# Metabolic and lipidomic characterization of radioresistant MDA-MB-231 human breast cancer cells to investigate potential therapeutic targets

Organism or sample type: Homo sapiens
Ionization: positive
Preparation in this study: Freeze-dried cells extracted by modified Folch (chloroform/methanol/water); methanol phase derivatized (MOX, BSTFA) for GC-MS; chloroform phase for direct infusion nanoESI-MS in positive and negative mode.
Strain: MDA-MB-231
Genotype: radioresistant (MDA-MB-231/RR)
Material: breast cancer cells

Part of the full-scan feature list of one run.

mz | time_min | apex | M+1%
785.8 | 0.45 | 4.4e4 | -
759.7 | 0.45 | 4.3e4 | -
760.1 | 0.45 | 5.9e4 | -
758.7 | 0.45 | 5.0e4 | -
1011.8 | 0.45 | 1.2e5 | -
818.8 | 0.45 | 6.3e4 | -
1012.4 | 0.46 | 1.0e5 | -
802.2 | 0.46 | 6.4e4 | -
1010.3 | 0.46 | 4.2e4 | -
788.4 | 0.46 | 7.4e4 | -
818.2 | 0.46 | 4.2e4 | -
788.0 | 0.46 | 8.8e4 | -
594.9 | 0.46 | 4.3e4 | -
803.6 | 0.47 | 7.2e4 | -
507.6 | 0.47 | 6.7e4 | -
720.4 | 0.47 | 4.8e4 | -
800.2 | 0.47 | 3.9e4 | -
1011.4 | 0.47 | 1.5e5 | -
1010.7 | 0.47 | 7.5e4 | -
1013.4 | 0.47 | 5.6e4 | -
1010.3 | 0.48 | 4.7e4 | -
1011.9 | 0.48 | 9.5e4 | -
733.6 | 0.49 | 3.9e4 | -
786.9 | 0.49 | 1.4e5 | -
761.2 | 0.49 | 5.1e4 | -
759.8 | 0.49 | 4.9e4 | -
1011.2 | 0.49 | 1.5e5 | -
760.6 | 0.49 | 1.3e5 | -
788.2 | 0.49 | 7.4e4 | -
818.9 | 0.50 | 7.7e4 | -
818.3 | 0.50 | 4.4e4 | -
687.4 | 0.50 | 4.3e4 | 41
506.7 | 0.50 | 1.2e5 | 40
732.7 | 0.50 | 6.1e4 | -
800.6 | 0.50 | 6.2e4 | -
804.5 | 0.51 | 4.3e4 | -
1013.2 | 0.51 | 6.1e4 | 43
800.6 | 0.52 | 7.2e4 | -
761.6 | 0.52 | 7.6e4 | -
787.4 | 0.52 | 1.2e5 | -
1011.6 | 0.52 | 1.3e5 | -
787.3 | 0.52 | 1.2e5 | -
563.2 | 0.52 | 4.0e4 | -
1012.3 | 0.53 | 1.0e5 | -
819.1 | 0.53 | 6.4e4 | -
788.9 | 0.53 | 5.7e4 | -
789.5 | 0.53 | 5.1e4 | -
820.2 | 0.53 | 5.0e4 | -
1012.8 | 0.54 | 7.5e4 | -
802.6 | 0.54 | 9.5e4 | -
1011.5 | 0.55 | 1.4e5 | -
819.0 | 0.55 | 6.4e4 | -
800.9 | 0.55 | 7.9e4 | -
1013.4 | 0.55 | 5.7e4 | -
1011.9 | 0.55 | 1.0e5 | -
732.5 | 0.55 | 7.2e4 | -
720.4 | 0.55 | 5.0e4 | -
803.5 | 0.55 | 9.4e4 | -
788.0 | 0.56 | 8.3e4 | -
507.3 | 0.56 | 4.0e4 | -
761.2 | 0.56 | 5.8e4 | -
1009.5 | 0.56 | 4.7e4 | -
820.2 | 0.56 | 4.6e4 | -
506.6 | 0.56 | 1.5e5 | -
787.7 | 0.57 | 9.3e4 | -
1010.6 | 0.57 | 5.4e4 | -
800.6 | 0.57 | 6.8e4 | -
761.3 | 0.57 | 5.8e4 | -
1012.4 | 0.57 | 1.0e5 | -
507.6 | 0.57 | 9.0e4 | 31
802.0 | 0.57 | 5.3e4 | -
800.1 | 0.57 | 4.3e4 | -
507.6 | 0.58 | 6.2e4 | 45
819.5 | 0.58 | 6.1e4 | -
1010.7 | 0.58 | 7.6e4 | -
818.6 | 0.58 | 5.7e4 | -
563.2 | 0.58 | 4.3e4 | -
1013.7 | 0.59 | 5.1e4 | -
610.8 | 0.59 | 3.9e4 | -
788.1 | 0.59 | 7.6e4 | -
785.6 | 0.59 | 4.4e4 | -
803.1 | 0.59 | 1.0e5 | -
758.7 | 0.59 | 4.3e4 | -
801.1 | 0.60 | 7.2e4 | -
611.0 | 0.60 | 4.6e4 | -
1012.4 | 0.60 | 9.3e4 | -
758.7 | 0.60 | 5.4e4 | 70
786.5 | 0.61 | 1.1e5 | -
803.3 | 0.61 | 9.4e4 | -
802.3 | 0.61 | 7.3e4 | -
732.6 | 0.61 | 6.2e4 | 60
720.5 | 0.61 | 4.4e4 | 64
761.2 | 0.61 | 6.1e4 | -
800.5 | 0.61 | 5.7e4 | -
594.9 | 0.61 | 4.3e4 | -
784.7 | 0.62 | 3.9e4 | -
506.6 | 0.62 | 1.5e5 | -
788.8 | 0.62 | 6.6e4 | -
761.7 | 0.63 | 5.4e4 | -
732.5 | 0.63 | 5.6e4 | -
